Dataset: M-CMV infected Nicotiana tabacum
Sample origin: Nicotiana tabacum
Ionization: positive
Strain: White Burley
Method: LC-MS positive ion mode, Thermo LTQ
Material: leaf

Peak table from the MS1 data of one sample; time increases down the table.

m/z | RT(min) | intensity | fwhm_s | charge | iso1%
379.2 | 3.32 | 1.3e5 | 2 | 1 | 19
321.1 | 3.33 | 3.1e5 | 2 | 1 | 18
338.0 | 3.33 | 1.8e5 | 2 | 1 | 19
343.2 | 3.33 | 1.1e5 | 2 | - | -
688.3 | 3.34 | 2.0e5 | 2 | 1 | 42
302.2 | 3.34 | 1.3e5 | 2 | - | -
704.2 | 3.35 | 3.0e5 | 2 | 1 | 45
321.2 | 3.39 | 2.1e5 | 2 | 1 | 25
96.1 | 3.40 | 1.1e6 | 11 | - | -
538.0 | 3.41 | 9.4e4 | 2 | 1 | 34
473.5 | 3.42 | 9.9e5 | 2 | 1 | 32
718.0 | 3.43 | 1.2e5 | 2 | 1 | 32
151.1 | 3.45 | 1.3e6 | 2 | 1 | 18
150.1 | 3.45 | 1.1e5 | 2 | - | -
197.1 | 3.47 | 2.0e5 | 2 | - | -
214.0 | 3.47 | 1.5e5 | 2 | 1 | 14
379.3 | 3.48 | 1.3e5 | 2 | 1 | 23
116.0 | 3.50 | 9.3e4 | 17 | - | -
390.4 | 3.54 | 4.4e5 | 2 | 1 | 31
389.3 | 3.55 | 8.4e5 | 2 | - | -
280.1 | 3.55 | 1.3e5 | 2 | - | -
485.4 | 3.56 | 1.2e5 | 2 | 1 | 23
218.2 | 3.57 | 1.1e6 | 2 | 1 | 14
199.1 | 3.60 | 6.6e6 | 2 | 1 | 14
182.1 | 3.60 | 1.9e6 | 2 | 1 | 15
204.1 | 3.60 | 1.0e6 | 2 | 1 | 15
383.0 | 3.60 | 7.3e5 | 2 | - | -
377.7 | 3.60 | 6.9e5 | 2 | - | -
378.9 | 3.60 | 4.1e5 | 2 | 1 | 27
384.0 | 3.60 | 3.9e5 | 2 | 1 | 30
475.5 | 3.60 | 2.1e5 | 2 | 1 | 27
376.8 | 3.60 | 1.8e5 | 2 | - | -
198.0 | 3.60 | 2.4e7 | 2 | - | -
181.1 | 3.60 | 6.3e6 | 2 | - | -
203.1 | 3.60 | 3.3e6 | 2 | - | -
180.2 | 3.60 | 1.2e6 | 2 | - | -
135.1 | 3.60 | 6.4e5 | 4 | - | -
382.2 | 3.60 | 2.2e5 | 2 | - | -
136.1 | 3.60 | 2.1e5 | 4 | - | -
360.3 | 3.60 | 1.0e5 | 2 | - | -
151.1 | 3.61 | 2.5e5 | 4 | - | -
179.3 | 3.61 | 1.3e5 | 3 | - | -
197.1 | 3.61 | 2.2e6 | 2 | - | -
202.2 | 3.61 | 3.9e5 | 3 | - | -
700.2 | 3.63 | 1.5e5 | 1 | 1 | 32
130.1 | 3.63 | 1.0e5 | 2 | 1 | 16
262.3 | 3.64 | 6.5e5 | 2 | 1 | 17
95.7 | 3.64 | 4.4e5 | 4 | - | -
242.1 | 3.64 | 1.1e5 | 2 | 1 | 19
174.2 | 3.65 | 9.6e4 | 2 | 1 | 18
304.1 | 3.68 | 1.1e5 | 34 | - | -
96.1 | 3.68 | 9.1e5 | 5 | - | -
164.1 | 3.68 | 1.8e5 | 3 | - | -
485.4 | 3.68 | 1.0e5 | 2 | 1 | 35
434.2 | 3.70 | 9.6e4 | 3 | 1 | 28
387.9 | 3.74 | 1.1e5 | 2 | 1 | 28
371.1 | 3.75 | 3.8e5 | 2 | 1 | 20
393.3 | 3.75 | 1.7e5 | 2 | 1 | 31
522.5 | 3.77 | 3.3e5 | 2 | - | -
523.4 | 3.77 | 3.3e5 | 2 | 1 | 37
521.8 | 3.77 | 1.1e5 | 3 | - | -
839.3 | 3.78 | 1.8e5 | 2 | 1 | 32
95.7 | 3.80 | 4.8e5 | 4 | - | -
280.2 | 3.80 | 1.5e5 | 4 | - | -
316.1 | 3.81 | 1.4e5 | 2 | 1 | 18
150.0 | 3.83 | 8.0e5 | 2 | - | -
151.1 | 3.83 | 2.3e5 | 3 | - | -
181.9 | 3.83 | 1.7e5 | 2 | - | -
167.0 | 3.83 | 1.5e5 | 2 | - | -
534.1 | 3.83 | 9.7e4 | 3 | 1 | 38
96.0 | 3.84 | 8.3e5 | 12 | - | -
180.1 | 3.84 | 3.5e5 | 2 | - | -
378.1 | 3.86 | 9.8e4 | 2 | 1 | 28
254.1 | 3.86 | 1.2e5 | 2 | 1 | 17
473.9 | 3.90 | 8.5e5 | 2 | 1 | 19
457.1 | 3.90 | 5.7e5 | 2 | 1 | 25
479.4 | 3.90 | 4.0e5 | 2 | 1 | 28
373.2 | 3.91 | 1.6e5 | 2 | 1 | 23
395.4 | 3.91 | 1.1e5 | 2 | 1 | 21
194.1 | 3.92 | 3.0e5 | 2 | - | -
278.4 | 3.92 | 1.1e5 | 3 | - | -
228.0 | 3.93 | 2.5e5 | 2 | 1 | 12
233.1 | 3.93 | 9.5e4 | 3 | - | -
319.1 | 3.94 | 1.0e5 | 2 | - | -
206.1 | 3.96 | 3.8e5 | 2 | 1 | 13
211.1 | 3.96 | 1.2e5 | 2 | - | -
320.0 | 3.99 | 2.0e5 | 2 | 1 | 22
301.3 | 3.99 | 2.0e5 | 2 | - | -
302.2 | 3.99 | 1.1e5 | 2 | - | -
325.3 | 3.99 | 9.7e4 | 2 | 1 | 33
324.3 | 4.00 | 1.9e5 | 2 | - | -
473.9 | 4.00 | 1.4e5 | 2 | 1 | 18
195.1 | 4.01 | 2.4e5 | 3 | - | -
221.3 | 4.01 | 1.1e5 | 4 | - | -
222.0 | 4.01 | 8.8e5 | 3 | 1 | 12
190.0 | 4.01 | 7.9e5 | 3 | 1 | 12
227.1 | 4.01 | 4.5e5 | 2 | 1 | 13
172.2 | 4.01 | 3.9e5 | 2 | - | -
173.1 | 4.01 | 3.0e5 | 3 | 1 | 12
204.0 | 4.01 | 2.8e5 | 2 | - | -
839.7 | 4.02 | 1.5e5 | 2 | 1 | 41
475.9 | 4.05 | 2.0e5 | 2 | 1 | 27
459.2 | 4.05 | 2.3e5 | 2 | 1 | 24
481.4 | 4.05 | 1.7e5 | 2 | 1 | 34
823.3 | 4.06 | 5.2e5 | 2 | 1 | 51
845.5 | 4.06 | 1.8e5 | 2 | 1 | 49
95.7 | 4.10 | 5.3e5 | 7 | - | -
821.2 | 4.11 | 3.5e5 | 2 | 1 | 51
838.1 | 4.11 | 2.8e5 | 2 | 1 | 57
843.4 | 4.11 | 1.6e5 | 2 | 1 | 50
244.1 | 4.12 | 1.5e5 | 2 | 1 | 17
96.1 | 4.16 | 8.9e5 | 4 | - | -
209.1 | 4.17 | 2.9e5 | 2 | 1 | 20
548.2 | 4.17 | 1.2e5 | 2 | 1 | 38
348.2 | 4.19 | 2.6e5 | 2 | 1 | 21
482.7 | 4.19 | 9.8e4 | 4 | - | -
278.2 | 4.19 | 7.5e6 | 2 | 1 | 24
591.2 | 4.19 | 1.4e5 | 2 | 1 | 49
483.1 | 4.19 | 9.9e4 | 4 | 1 | 44
342.3 | 4.22 | 1.3e5 | 2 | 1 | 27
212.1 | 4.22 | 1.7e6 | 2 | 1 | 25
195.2 | 4.22 | 2.3e5 | 2 | - | -
211.5 | 4.23 | 3.5e5 | 3 | - | -
105.8 | 4.23 | 1.0e5 | 70 | - | -
250.1 | 4.23 | 9.6e4 | 2 | 1 | 13
309.1 | 4.25 | 1.0e5 | 2 | 1 | 19
455.4 | 4.28 | 4.3e5 | 2 | 1 | 23
450.2 | 4.29 | 6.4e5 | 3 | 1 | 22
246.3 | 4.32 | 6.2e5 | 2 | 1 | 18
318.1 | 4.32 | 1.6e5 | 2 | 1 | 24
290.4 | 4.34 | 2.9e5 | 2 | 1 | 20
359.4 | 4.34 | 1.1e5 | 2 | - | -
96.1 | 4.37 | 1.2e6 | 10 | - | -
372.0 | 4.37 | 2.2e5 | 2 | 1 | 23
206.0 | 4.37 | 1.2e5 | 2 | - | -
97.8 | 4.43 | 1.4e5 | 194 | - | -
92.9 | 4.44 | 1.2e5 | 103 | - | -
807.4 | 4.45 | 7.7e5 | 2 | 1 | 44
829.5 | 4.45 | 2.2e5 | 2 | 1 | 47
96.0 | 4.46 | 9.4e5 | 8 | - | -
403.3 | 4.54 | 1.1e5 | 2 | 1 | 30
374.2 | 4.55 | 1.3e5 | 2 | 1 | 31
470.3 | 4.57 | 1.6e6 | 2 | 1 | 24
394.3 | 4.57 | 6.3e5 | 2 | 1 | 28
475.3 | 4.57 | 5.3e5 | 2 | 1 | 25
399.4 | 4.57 | 2.5e5 | 2 | 1 | 25
96.7 | 4.59 | 3.6e6 | 194 | - | -
805.4 | 4.61 | 3.2e5 | 2 | 1 | 53
827.6 | 4.61 | 9.5e4 | 2 | 1 | 49
433.3 | 4.62 | 5.2e5 | 2 | - | -
210.2 | 4.62 | 3.4e5 | 2 | 1 | 17
434.7 | 4.62 | 3.2e5 | 2 | 1 | 17
232.2 | 4.62 | 1.4e5 | 2 | 1 | 26
226.1 | 4.62 | 9.3e6 | 2 | 1 | 26
209.2 | 4.62 | 1.1e6 | 2 | - | -
225.1 | 4.62 | 6.6e5 | 3 | - | -
231.2 | 4.62 | 4.6e5 | 2 | - | -
208.2 | 4.62 | 4.3e5 | 2 | - | -
439.0 | 4.62 | 9.5e4 | 2 | - | -
433.8 | 4.63 | 5.1e5 | 2 | 1 | 30
432.5 | 4.63 | 1.8e5 | 2 | - | -
490.2 | 4.64 | 4.5e5 | 2 | 1 | 27
390.2 | 4.64 | 1.0e5 | 2 | - | -
96.1 | 4.66 | 6.9e5 | 3 | - | -
331.2 | 4.67 | 4.8e5 | 3 | - | -
502.1 | 4.67 | 1.2e5 | 3 | - | -
330.9 | 4.67 | 7.9e5 | 4 | - | -
332.1 | 4.67 | 4.1e5 | 2 | 1 | 28
314.2 | 4.67 | 3.2e5 | 2 | - | -
336.3 | 4.67 | 1.9e5 | 2 | - | -
315.2 | 4.67 | 1.6e5 | 2 | 1 | 33
268.3 | 4.67 | 1.4e5 | 2 | - | -
337.3 | 4.67 | 9.3e4 | 2 | 1 | 31
330.2 | 4.68 | 1.7e5 | 2 | - | -
502.2 | 4.75 | 1.8e5 | 2 | 1 | 25
507.5 | 4.75 | 1.5e5 | 2 | 1 | 32
805.4 | 4.76 | 8.4e5 | 2 | 1 | 42
216.0 | 4.76 | 6.9e5 | 2 | 1 | 14
199.1 | 4.76 | 2.9e5 | 2 | 1 | 18
827.5 | 4.76 | 2.0e5 | 2 | 1 | 51
221.2 | 4.76 | 1.3e5 | 2 | 1 | 13
416.2 | 4.80 | 5.0e5 | 2 | 1 | 21
421.4 | 4.80 | 2.4e5 | 2 | 1 | 46
274.3 | 4.80 | 3.9e6 | 2 | 1 | 19
318.4 | 4.80 | 1.7e6 | 2 | 1 | 20
362.5 | 4.82 | 3.2e5 | 2 | 1 | 21
673.8 | 4.82 | 1.8e5 | 2 | 1 | 50
346.2 | 4.82 | 4.5e6 | 2 | 1 | 18
351.4 | 4.82 | 9.7e5 | 2 | 1 | 23
679.0 | 4.82 | 9.2e5 | 2 | - | -
680.3 | 4.82 | 3.6e5 | 2 | - | -
213.1 | 4.82 | 1.5e5 | 2 | - | -
311.1 | 4.82 | 1.4e5 | 2 | 1 | 26
293.2 | 4.82 | 1.1e5 | 2 | 1 | 28
656.9 | 4.82 | 1.1e5 | 2 | - | -
158.1 | 4.83 | 2.4e5 | 2 | 1 | 19
230.3 | 4.85 | 6.4e5 | 2 | 1 | 16
244.2 | 4.85 | 4.3e5 | 2 | 1 | 24
266.3 | 4.85 | 1.4e5 | 2 | 1 | 19
502.1 | 4.87 | 1.0e5 | 2 | 1 | 35
186.2 | 4.87 | 1.4e6 | 2 | 1 | 16
288.4 | 4.87 | 4.6e5 | 2 | 1 | 19
228.2 | 4.89 | 2.8e5 | 2 | 1 | 21
282.3 | 4.89 | 1.5e5 | 2 | 1 | 21
95.6 | 4.89 | 4.6e5 | 9 | - | -
345.4 | 4.92 | 1.5e5 | 2 | - | -
287.3 | 4.92 | 1.5e5 | 2 | - | -
288.4 | 4.93 | 1.2e6 | 1 | 1 | 19
340.1 | 4.93 | 1.6e5 | 2 | 1 | 24
393.4 | 4.94 | 2.5e5 | 3 | 1 | 25
388.0 | 4.94 | 1.5e5 | 3 | 1 | 33
291.3 | 4.95 | 3.4e5 | 2 | 1 | 24
348.2 | 4.95 | 1.4e6 | 2 | 1 | 16
404.1 | 4.95 | 1.1e6 | 2 | 1 | 24
353.4 | 4.95 | 4.5e5 | 2 | 1 | 24
409.3 | 4.95 | 2.1e5 | 2 | 1 | 34
213.1 | 4.95 | 1.0e5 | 2 | - | -
371.3 | 4.96 | 1.3e5 | 2 | - | -
225.2 | 4.96 | 1.1e5 | 2 | - | -
302.5 | 4.98 | 1.4e6 | 1 | 1 | 22
346.5 | 4.98 | 9.4e5 | 2 | 1 | 28
390.5 | 4.98 | 1.8e5 | 1 | 1 | 39
309.2 | 4.99 | 1.4e5 | 2 | - | -
258.3 | 4.99 | 1.5e5 | 1 | 1 | 25
345.4 | 5.01 | 1.2e5 | 4 | - | -
316.5 | 5.03 | 1.1e6 | 1 | 1 | 24
287.2 | 5.03 | 1.2e5 | 3 | - | -
356.2 | 5.04 | 1.1e5 | 3 | 1 | 27
974.6 | 5.04 | 9.3e4 | 2 | 1 | 65
311.3 | 5.04 | 1.8e5 | 2 | - | -
374.5 | 5.06 | 3.6e5 | 1 | 1 | 26
284.4 | 5.06 | 3.1e5 | 1 | 1 | 22
812.6 | 5.06 | 1.9e5 | 2 | 1 | 42
330.5 | 5.06 | 4.6e5 | 2 | 1 | 26
846.6 | 5.06 | 1.4e5 | 2 | 1 | 54
328.3 | 5.07 | 3.5e5 | 2 | 1 | 28
333.3 | 5.07 | 1.6e5 | 3 | - | -
286.4 | 5.07 | 9.8e4 | 2 | - | -
275.2 | 5.08 | 3.2e5 | 2 | 1 | 23
631.5 | 5.09 | 9.7e4 | 2 | 1 | 40
344.2 | 5.09 | 7.2e5 | 2 | 1 | 36
349.4 | 5.09 | 2.8e5 | 2 | 1 | 20
343.5 | 5.11 | 1.5e5 | 2 | - | -
715.6 | 5.11 | 1.3e5 | 3 | 1 | 35
332.1 | 5.12 | 1.1e6 | 2 | 1 | 21
337.3 | 5.12 | 5.8e5 | 2 | - | -
651.0 | 5.12 | 2.1e5 | 2 | 1 | 40
287.3 | 5.12 | 1.5e5 | 2 | - | -
358.5 | 5.12 | 1.0e5 | 2 | - | -
436.3 | 5.12 | 9.8e4 | 1 | - | -
432.1 | 5.13 | 3.3e6 | 2 | 1 | 29
437.4 | 5.13 | 6.9e5 | 2 | 1 | 28
845.8 | 5.13 | 2.7e5 | 2 | - | -
852.2 | 5.13 | 1.2e5 | 2 | - | -
440.6 | 5.13 | 1.1e5 | 2 | 1 | 43
758.6 | 5.13 | 1.0e5 | 2 | 1 | 36
248.2 | 5.14 | 1.7e5 | 2 | - | -
305.3 | 5.14 | 1.6e5 | 3 | 1 | 25
757.1 | 5.14 | 9.5e4 | 2 | - | -
338.1 | 5.15 | 3.4e5 | 2 | 1 | 23
343.4 | 5.15 | 2.7e5 | 2 | - | -
303.3 | 5.15 | 2.6e5 | 2 | - | -
330.3 | 5.15 | 1.3e5 | 2 | - | -
234.0 | 5.15 | 9.6e4 | 2 | - | -
95.6 | 5.16 | 4.4e5 | 4 | - | -
645.5 | 5.17 | 6.0e5 | 2 | 1 | 32
640.3 | 5.17 | 5.5e5 | 3 | 1 | 30
328.2 | 5.18 | 5.8e5 | 2 | 1 | 22
333.4 | 5.18 | 2.9e5 | 2 | 1 | 20
287.2 | 5.19 | 2.7e5 | 2 | 1 | 28
345.4 | 5.19 | 2.4e5 | 2 | - | -
305.3 | 5.19 | 2.0e5 | 2 | 1 | 26
667.2 | 5.19 | 9.9e4 | 2 | - | -
468.6 | 5.19 | 1.1e5 | 2 | 1 | 47
244.1 | 5.21 | 5.5e5 | 3 | 1 | 17
687.5 | 5.21 | 2.1e5 | 2 | 1 | 35
249.3 | 5.21 | 1.3e5 | 2 | 1 | 25
682.2 | 5.21 | 1.0e5 | 2 | - | -
591.5 | 5.21 | 8.9e5 | 2 | 1 | 35
654.2 | 5.23 | 1.6e6 | 2 | 1 | 27
659.5 | 5.23 | 1.3e6 | 2 | 1 | 30
324.4 | 5.24 | 1.3e7 | 2 | 1 | 23
323.6 | 5.24 | 2.7e6 | 1 | - | -
346.4 | 5.24 | 2.0e6 | 2 | 1 | 23
647.2 | 5.24 | 1.2e6 | 2 | 1 | 50
669.4 | 5.24 | 1.0e6 | 2 | 1 | 42
345.5 | 5.24 | 5.6e5 | 3 | - | -
95.7 | 5.24 | 5.2e5 | 5 | - | -
646.3 | 5.24 | 5.0e5 | 2 | - | -
322.5 | 5.24 | 2.8e5 | 2 | - | -
377.3 | 5.24 | 2.7e5 | 3 | - | -
667.5 | 5.24 | 1.3e5 | 2 | 1 | 36
376.4 | 5.24 | 1.2e5 | 2 | - | -
330.2 | 5.25 | 1.8e5 | 2 | - | -
335.4 | 5.25 | 1.3e5 | 2 | 1 | 26
315.3 | 5.25 | 1.5e5 | 2 | 1 | 25
293.4 | 5.25 | 1.4e5 | 2 | - | -
296.3 | 5.25 | 1.3e5 | 2 | 1 | 27
856.6 | 5.25 | 1.1e5 | 3 | 1 | 56
235.3 | 5.26 | 1.7e5 | 2 | 1 | 22
729.5 | 5.26 | 1.2e5 | 2 | 1 | 30
340.1 | 5.27 | 1.2e6 | 2 | 1 | 16
701.5 | 5.27 | 2.7e5 | 2 | 1 | 44
671.6 | 5.27 | 1.6e5 | 2 | 1 | 39
696.3 | 5.27 | 1.4e5 | 2 | 1 | 34
666.4 | 5.27 | 1.3e5 | 2 | - | -
356.2 | 5.27 | 1.1e5 | 2 | - | -
249.2 | 5.27 | 1.3e5 | 2 | 1 | 17
338.5 | 5.28 | 2.7e5 | 4 | - | -
360.1 | 5.29 | 1.2e6 | 2 | 1 | 26
365.3 | 5.29 | 7.0e5 | 2 | 1 | 20
707.0 | 5.29 | 2.4e5 | 2 | - | -
359.4 | 5.29 | 1.8e5 | 2 | - | -
339.5 | 5.29 | 1.1e5 | 4 | - | -
526.7 | 5.30 | 1.3e5 | 2 | 1 | 51
287.3 | 5.31 | 2.3e5 | 2 | - | -
312.1 | 5.31 | 3.5e5 | 3 | 1 | 17
277.4 | 5.31 | 3.1e5 | 2 | - | -
317.3 | 5.31 | 2.3e5 | 2 | 1 | 17
327.4 | 5.31 | 1.7e5 | 2 | - | -
311.4 | 5.31 | 1.1e5 | 2 | - | -
279.1 | 5.32 | 7.3e6 | 3 | 1 | 17
301.3 | 5.32 | 1.8e6 | 3 | 1 | 13
579.0 | 5.32 | 1.6e6 | 3 | 1 | 41
578.4 | 5.32 | 5.9e5 | 3 | - | -
504.2 | 5.32 | 3.0e5 | 1 | 1 | 33
509.5 | 5.32 | 2.8e5 | 1 | 1 | 32
572.4 | 5.32 | 2.3e5 | 3 | - | -
297.0 | 5.32 | 1.5e5 | 2 | - | -
293.2 | 5.33 | 6.2e5 | 2 | 1 | 28
315.3 | 5.33 | 1.5e5 | 2 | - | -
574.9 | 5.34 | 1.1e5 | 2 | 1 | 23
289.2 | 5.34 | 2.1e5 | 2 | - | -
271.3 | 5.34 | 1.8e5 | 2 | - | -
329.4 | 5.34 | 1.4e5 | 2 | - | -
554.7 | 5.35 | 3.2e5 | 2 | 1 | 43
86.8 | 5.36 | 6.9e5 | 21 | - | -
399.3 | 5.36 | 2.4e5 | 2 | - | -
288.4 | 5.38 | 1.7e5 | 2 | - | -
313.6 | 5.38 | 1.3e5 | 2 | - | -
322.2 | 5.38 | 1.1e5 | 2 | - | -
319.4 | 5.38 | 1.0e5 | 2 | - | -
699.6 | 5.39 | 1.5e6 | 2 | 1 | 42
694.2 | 5.39 | 8.9e5 | 2 | 1 | 43
693.6 | 5.39 | 1.5e5 | 2 | - | -
310.2 | 5.39 | 1.2e5 | 2 | - | -
295.3 | 5.40 | 6.3e5 | 2 | 1 | 20
419.7 | 5.40 | 1.8e5 | 2 | - | -
317.4 | 5.40 | 1.4e5 | 2 | 1 | 26
717.7 | 5.41 | 1.2e5 | 2 | 1 | 56
289.3 | 5.41 | 5.1e6 | 2 | 1 | 23
329.4 | 5.41 | 2.6e6 | 2 | 1 | 21
635.1 | 5.41 | 2.6e6 | 2 | 1 | 36
271.3 | 5.41 | 1.6e6 | 2 | 1 | 25
303.3 | 5.41 | 5.7e5 | 2 | - | -
559.5 | 5.41 | 4.7e5 | 2 | 1 | 35
403.1 | 5.41 | 4.1e5 | 1 | 1 | 19
425.4 | 5.41 | 3.1e5 | 1 | - | -
577.4 | 5.41 | 2.0e5 | 2 | 1 | 31
633.8 | 5.41 | 1.5e5 | 2 | - | -
932.4 | 5.41 | 1.3e5 | 5 | - | -
880.2 | 5.41 | 1.2e5 | 2 | 1 | 39
324.1 | 5.42 | 4.7e6 | 2 | 1 | 18
306.2 | 5.42 | 5.3e5 | 2 | 1 | 28
323.3 | 5.42 | 4.4e5 | 3 | - | -
304.2 | 5.43 | 1.5e6 | 2 | 1 | 18
309.4 | 5.43 | 2.8e5 | 2 | 1 | 13
287.0 | 5.43 | 1.6e5 | 2 | - | -
937.8 | 5.44 | 2.3e5 | 5 | 1 | 55
537.5 | 5.45 | 5.3e5 | 2 | 1 | 27
532.3 | 5.45 | 4.7e5 | 3 | 1 | 30
907.8 | 5.45 | 1.7e5 | 2 | 1 | 50
860.7 | 5.45 | 1.1e5 | 4 | 1 | 60
701.6 | 5.47 | 2.3e5 | 2 | 1 | 45
696.2 | 5.47 | 1.4e5 | 2 | 1 | 34
717.6 | 5.47 | 1.0e5 | 2 | 1 | 48
95.5 | 5.47 | 1.0e5 | 5 | - | -
289.3 | 5.48 | 2.7e6 | 2 | 1 | 22
306.0 | 5.48 | 1.6e6 | 2 | 1 | 22
329.4 | 5.48 | 1.4e6 | 2 | 1 | 23
636.3 | 5.48 | 9.3e5 | 2 | 1 | 25
324.0 | 5.48 | 4.6e5 | 2 | 1 | 24
559.6 | 5.48 | 3.0e5 | 2 | 1 | 41
323.2 | 5.48 | 2.0e5 | 2 | - | -
303.3 | 5.48 | 1.7e5 | 2 | - | -
271.3 | 5.49 | 1.1e6 | 2 | 1 | 25
634.6 | 5.49 | 5.1e5 | 3 | - | -
799.8 | 5.50 | 1.5e5 | 3 | 1 | 58
745.6 | 5.51 | 4.6e5 | 2 | 1 | 40
520.4 | 5.51 | 1.9e5 | 2 | - | -
740.4 | 5.51 | 1.7e5 | 2 | 1 | 38
794.4 | 5.51 | 1.1e5 | 4 | 1 | 45
654.3 | 5.52 | 2.9e5 | 3 | 1 | 41
379.2 | 5.52 | 2.7e5 | 1 | 1 | 30
324.1 | 5.53 | 3.8e5 | 2 | - | -
677.6 | 5.53 | 2.1e5 | 2 | 1 | 32
672.2 | 5.53 | 1.5e5 | 2 | - | -
723.7 | 5.53 | 1.4e5 | 2 | 1 | 37
370.3 | 5.54 | 2.1e5 | 2 | 1 | 36
847.8 | 5.54 | 1.9e5 | 3 | 1 | 53
